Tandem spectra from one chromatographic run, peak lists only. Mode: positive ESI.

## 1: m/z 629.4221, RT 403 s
BEGIN PEAKS
221.138,1%
223.154,1%
227.201,2%
255.234,2%
255.276,1%
331.177,1%
441.745,1%
625.899,1%
627.397,2%
629.424,100%
END PEAKS

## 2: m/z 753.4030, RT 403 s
BEGIN PEAKS
453.300,11%
513.318,11%
573.347,7%
633.363,12%
693.378,21%
694.389,9%
749.438,6%
750.470,15%
751.424,34%
753.402,100%
END PEAKS

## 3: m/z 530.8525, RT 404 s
BEGIN PEAKS
89.060,17%
133.086,23%
175.093,7%
188.105,6%
255.234,100%
256.236,16%
377.230,5%
522.345,16%
529.342,5%
530.855,13%
END PEAKS

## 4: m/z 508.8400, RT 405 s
BEGIN PEAKS
89.060,16%
133.088,14%
177.111,8%
227.199,7%
255.232,100%
256.236,27%
500.328,8%
506.324,6%
507.294,16%
508.847,7%
END PEAKS

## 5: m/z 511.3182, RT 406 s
BEGIN PEAKS
89.058,4%
133.086,3%
166.092,4%
175.136,3%
177.112,3%
188.106,3%
255.233,45%
256.235,7%
509.341,4%
511.318,100%
END PEAKS

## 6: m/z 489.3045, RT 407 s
BEGIN PEAKS
89.060,5%
133.087,3%
177.112,3%
211.207,4%
227.201,2%
255.232,47%
256.237,9%
487.325,4%
487.362,9%
489.306,100%
END PEAKS

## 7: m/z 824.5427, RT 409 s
BEGIN PEAKS
255.233,2%
256.236,2%
595.333,2%
820.589,2%
824.543,100%
END PEAKS

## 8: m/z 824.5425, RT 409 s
BEGIN PEAKS
255.233,3%
256.236,2%
595.329,2%
820.588,2%
824.543,100%
END PEAKS

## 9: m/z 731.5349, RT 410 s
BEGIN PEAKS
89.060,5%
133.087,6%
177.113,3%
255.233,100%
256.237,18%
257.239,2%
507.279,3%
713.505,8%
714.510,3%
731.536,21%
END PEAKS

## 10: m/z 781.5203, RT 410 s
BEGIN PEAKS
779.513,100%
781.520,10%
END PEAKS

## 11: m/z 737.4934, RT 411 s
BEGIN PEAKS
735.487,100%
737.494,11%
END PEAKS

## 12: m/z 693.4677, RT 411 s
BEGIN PEAKS
691.461,100%
693.467,10%
END PEAKS

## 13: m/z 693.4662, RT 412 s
BEGIN PEAKS
691.461,100%
693.467,10%
END PEAKS

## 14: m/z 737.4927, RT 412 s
BEGIN PEAKS
735.487,100%
737.494,10%
END PEAKS

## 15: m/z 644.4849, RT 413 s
BEGIN PEAKS
89.059,5%
133.086,5%
255.233,100%
256.237,19%
257.240,2%
419.225,3%
625.452,13%
626.455,5%
642.479,46%
644.487,3%
END PEAKS

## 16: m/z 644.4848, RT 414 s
BEGIN PEAKS
89.060,4%
133.086,5%
177.114,2%
255.233,100%
256.237,19%
419.226,3%
625.453,14%
626.457,5%
642.479,47%
644.486,4%
END PEAKS

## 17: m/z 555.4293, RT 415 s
BEGIN PEAKS
89.060,3%
133.085,3%
255.233,100%
256.237,17%
537.400,14%
538.404,5%
555.430,7%
END PEAKS

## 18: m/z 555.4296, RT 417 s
BEGIN PEAKS
89.060,3%
133.086,3%
255.233,100%
256.237,17%
279.233,2%
537.400,17%
538.404,6%
555.430,8%
END PEAKS

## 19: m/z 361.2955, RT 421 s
BEGIN PEAKS
151.102,5%
159.104,4%
183.178,4%
189.063,4%
227.203,5%
255.231,100%
256.236,22%
257.236,8%
295.331,6%
359.361,11%
END PEAKS

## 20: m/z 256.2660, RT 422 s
BEGIN PEAKS
85.102,2%
87.045,2%
88.075,3%
97.100,2%
113.962,2%
177.111,3%
207.769,2%
214.255,4%
237.227,1%
256.265,100%
END PEAKS

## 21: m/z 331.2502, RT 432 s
BEGIN PEAKS
95.088,33%
97.105,13%
103.040,18%
107.086,11%
131.070,44%
149.074,11%
227.204,100%
228.207,13%
283.296,11%
313.264,22%
END PEAKS

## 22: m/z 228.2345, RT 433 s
BEGIN PEAKS
83.081,2%
109.091,2%
121.093,2%
155.976,1%
163.941,2%
209.117,2%
228.232,100%
END PEAKS

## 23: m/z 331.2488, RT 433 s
BEGIN PEAKS
95.085,19%
103.041,35%
131.071,55%
149.082,19%
183.173,18%
227.199,100%
228.205,24%
239.233,9%
308.904,9%
329.166,9%
END PEAKS

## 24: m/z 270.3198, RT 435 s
BEGIN PEAKS
88.078,7%
97.064,8%
158.156,8%
209.186,9%
228.228,14%
229.110,6%
253.090,6%
268.205,5%
270.316,100%
END PEAKS

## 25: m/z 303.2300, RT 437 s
BEGIN PEAKS
95.087,6%
106.085,6%
109.105,9%
117.068,7%
123.122,9%
212.233,7%
236.888,6%
273.188,9%
284.260,8%
303.232,100%
END PEAKS

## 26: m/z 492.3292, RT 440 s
BEGIN PEAKS
89.060,11%
133.085,4%
144.077,4%
171.140,6%
177.111,7%
239.234,8%
283.264,100%
284.266,20%
285.264,4%
377.222,4%
END PEAKS

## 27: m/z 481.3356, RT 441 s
BEGIN PEAKS
87.046,3%
89.059,17%
131.069,3%
133.087,19%
177.112,14%
199.125,3%
221.139,4%
239.238,4%
283.263,100%
284.267,19%
END PEAKS

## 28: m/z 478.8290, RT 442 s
BEGIN PEAKS
87.047,4%
89.060,23%
133.085,16%
171.138,3%
177.113,5%
221.138,5%
239.236,3%
265.167,3%
283.265,100%
284.267,18%
END PEAKS

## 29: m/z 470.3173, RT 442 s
BEGIN PEAKS
83.086,3%
89.060,9%
95.087,6%
123.116,3%
133.085,9%
177.117,4%
239.238,12%
283.264,100%
284.268,24%
470.322,18%
END PEAKS

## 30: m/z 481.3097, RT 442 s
BEGIN PEAKS
85.101,2%
89.059,8%
133.087,12%
171.147,2%
177.114,4%
283.264,69%
284.266,13%
285.270,3%
479.327,3%
481.307,100%
END PEAKS

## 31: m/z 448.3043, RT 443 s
BEGIN PEAKS
83.087,6%
97.100,7%
98.993,8%
171.136,20%
172.148,8%
182.082,6%
239.236,12%
283.264,100%
284.269,23%
366.190,6%
END PEAKS

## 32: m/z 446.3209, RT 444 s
BEGIN PEAKS
89.060,9%
98.985,7%
144.077,5%
145.103,5%
221.233,4%
232.128,5%
255.226,6%
283.265,100%
284.264,13%
444.315,5%
END PEAKS

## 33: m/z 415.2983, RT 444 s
BEGIN PEAKS
85.100,14%
89.060,11%
109.099,7%
133.087,15%
134.089,5%
177.114,13%
283.263,100%
284.267,14%
340.209,5%
412.757,9%
END PEAKS

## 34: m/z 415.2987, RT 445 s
BEGIN PEAKS
83.085,18%
89.059,63%
123.113,13%
133.087,29%
177.115,22%
235.243,16%
283.264,100%
284.275,12%
412.761,13%
413.328,13%
END PEAKS

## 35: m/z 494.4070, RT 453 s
BEGIN PEAKS
133.085,2%
283.264,100%
284.267,21%
285.277,2%
477.376,10%
478.380,3%
494.400,4%
END PEAKS

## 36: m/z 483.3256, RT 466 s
BEGIN PEAKS
109.100,6%
190.162,4%
243.094,4%
313.277,4%
357.264,3%
479.113,4%
481.265,5%
481.351,100%
481.407,4%
483.330,65%
END PEAKS

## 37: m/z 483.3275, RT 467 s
BEGIN PEAKS
87.041,3%
158.085,3%
191.180,3%
283.264,3%
361.306,8%
369.015,4%
481.281,6%
481.350,100%
481.553,5%
483.327,22%
END PEAKS

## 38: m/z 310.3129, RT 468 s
BEGIN PEAKS
87.046,11%
97.100,17%
125.101,10%
151.147,9%
156.138,9%
163.146,10%
214.877,8%
223.203,10%
293.282,15%
310.311,100%
END PEAKS

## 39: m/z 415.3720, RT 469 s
BEGIN PEAKS
97.023,10%
151.074,100%
153.078,8%
176.088,20%
191.109,27%
205.122,31%
271.214,16%
309.279,29%
311.294,14%
415.375,14%
END PEAKS

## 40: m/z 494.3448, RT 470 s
BEGIN PEAKS
133.088,31%
171.141,100%
172.140,26%
177.113,28%
199.170,25%
221.132,19%
227.200,60%
228.197,19%
311.301,34%
477.377,25%
END PEAKS

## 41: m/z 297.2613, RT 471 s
BEGIN PEAKS
125.095,4%
139.148,7%
144.141,6%
227.193,6%
254.145,4%
256.266,100%
257.189,5%
257.269,23%
259.077,4%
266.018,4%
END PEAKS

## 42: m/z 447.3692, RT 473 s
BEGIN PEAKS
95.083,7%
117.069,6%
125.134,6%
151.098,11%
183.169,7%
297.280,100%
297.330,6%
298.284,8%
421.724,7%
445.248,14%
END PEAKS

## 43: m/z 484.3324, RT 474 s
BEGIN PEAKS
83.086,5%
89.061,10%
166.093,5%
177.112,5%
210.119,9%
221.146,4%
267.272,10%
311.297,100%
312.299,38%
481.350,7%
END PEAKS

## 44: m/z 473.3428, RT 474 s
BEGIN PEAKS
89.059,28%
133.085,20%
171.137,5%
177.112,8%
227.202,11%
311.295,100%
312.298,23%
470.353,10%
471.324,8%
471.358,6%
END PEAKS

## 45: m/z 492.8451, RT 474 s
BEGIN PEAKS
80.056,3%
85.101,3%
87.043,3%
89.060,16%
133.087,18%
177.110,7%
221.139,7%
297.280,6%
311.296,100%
312.298,9%
END PEAKS

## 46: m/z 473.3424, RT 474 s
BEGIN PEAKS
89.059,20%
133.086,25%
177.111,10%
221.140,4%
227.204,3%
267.267,6%
311.294,100%
312.300,23%
470.356,3%
471.336,3%
END PEAKS

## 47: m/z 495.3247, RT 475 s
BEGIN PEAKS
89.059,13%
133.087,23%
155.103,4%
177.113,6%
267.266,3%
311.296,86%
312.299,18%
313.296,4%
362.221,2%
495.325,100%
END PEAKS

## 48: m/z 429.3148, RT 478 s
BEGIN PEAKS
89.059,13%
102.065,6%
123.118,5%
131.069,8%
133.088,27%
177.115,18%
221.140,7%
267.268,21%
311.296,100%
312.297,23%
END PEAKS

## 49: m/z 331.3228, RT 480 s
BEGIN PEAKS
83.071,6%
85.102,7%
87.046,5%
89.059,48%
99.115,11%
107.070,100%
108.076,6%
141.166,4%
329.290,9%
331.321,10%
END PEAKS

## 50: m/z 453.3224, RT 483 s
BEGIN PEAKS
95.083,7%
98.984,14%
117.991,5%
151.153,4%
180.925,6%
183.142,6%
256.264,5%
407.747,7%
438.356,5%
453.317,100%
END PEAKS

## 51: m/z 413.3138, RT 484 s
BEGIN PEAKS
97.104,10%
110.109,12%
123.112,11%
144.096,14%
253.202,19%
301.717,11%
311.296,100%
312.303,19%
395.294,35%
413.317,22%
END PEAKS

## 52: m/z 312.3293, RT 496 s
BEGIN PEAKS
145.103,3%
167.142,3%
186.158,2%
254.889,2%
266.229,2%
269.283,3%
271.281,2%
295.163,2%
310.300,8%
312.326,100%
END PEAKS

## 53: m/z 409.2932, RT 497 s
BEGIN PEAKS
78.903,4%
217.198,3%
221.881,13%
233.219,2%
346.303,3%
409.292,100%
END PEAKS

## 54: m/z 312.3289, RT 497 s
BEGIN PEAKS
238.134,8%
238.217,7%
261.176,6%
269.307,8%
310.309,12%
312.326,100%
END PEAKS

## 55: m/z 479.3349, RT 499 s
BEGIN PEAKS
87.044,9%
203.126,6%
222.143,6%
227.199,9%
284.263,5%
289.163,5%
311.297,9%
312.303,15%
476.391,7%
479.334,100%
END PEAKS

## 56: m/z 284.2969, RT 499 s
BEGIN PEAKS
84.079,79%
101.061,100%
141.128,75%
151.106,89%
191.137,82%
235.888,64%
247.230,79%
255.935,68%
257.166,89%
259.889,64%
END PEAKS

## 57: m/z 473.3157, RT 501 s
BEGIN PEAKS
173.036,13%
249.066,64%
250.075,16%
305.133,40%
361.194,100%
362.197,31%
417.257,66%
418.256,11%
471.327,20%
473.320,71%
END PEAKS

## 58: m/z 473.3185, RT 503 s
BEGIN PEAKS
249.069,42%
283.267,7%
305.131,58%
306.131,8%
361.194,76%
362.199,15%
417.258,64%
418.257,8%
471.327,11%
473.316,100%
END PEAKS

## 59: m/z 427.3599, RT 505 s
BEGIN PEAKS
136.116,8%
137.131,13%
142.158,15%
163.113,8%
165.090,10%
188.167,8%
189.112,8%
248.046,9%
425.374,9%
427.356,100%
END PEAKS

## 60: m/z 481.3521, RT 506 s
BEGIN PEAKS
87.045,18%
113.135,7%
199.168,8%
225.181,8%
227.204,15%
339.214,11%
363.329,7%
412.138,9%
479.535,7%
481.345,100%
END PEAKS

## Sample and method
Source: Homo sapiens
Mass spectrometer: maXis impact HD
Preparation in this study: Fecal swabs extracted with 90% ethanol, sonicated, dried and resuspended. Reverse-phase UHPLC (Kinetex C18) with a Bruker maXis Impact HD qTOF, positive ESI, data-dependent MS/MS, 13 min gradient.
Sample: method: reverse-phase C18 LC-MS, maXis Impact HD qTOF; material: stool (fecal swab); extract: 90% ethanol-water
Study: American Gut Phase 1 - Metabolomics
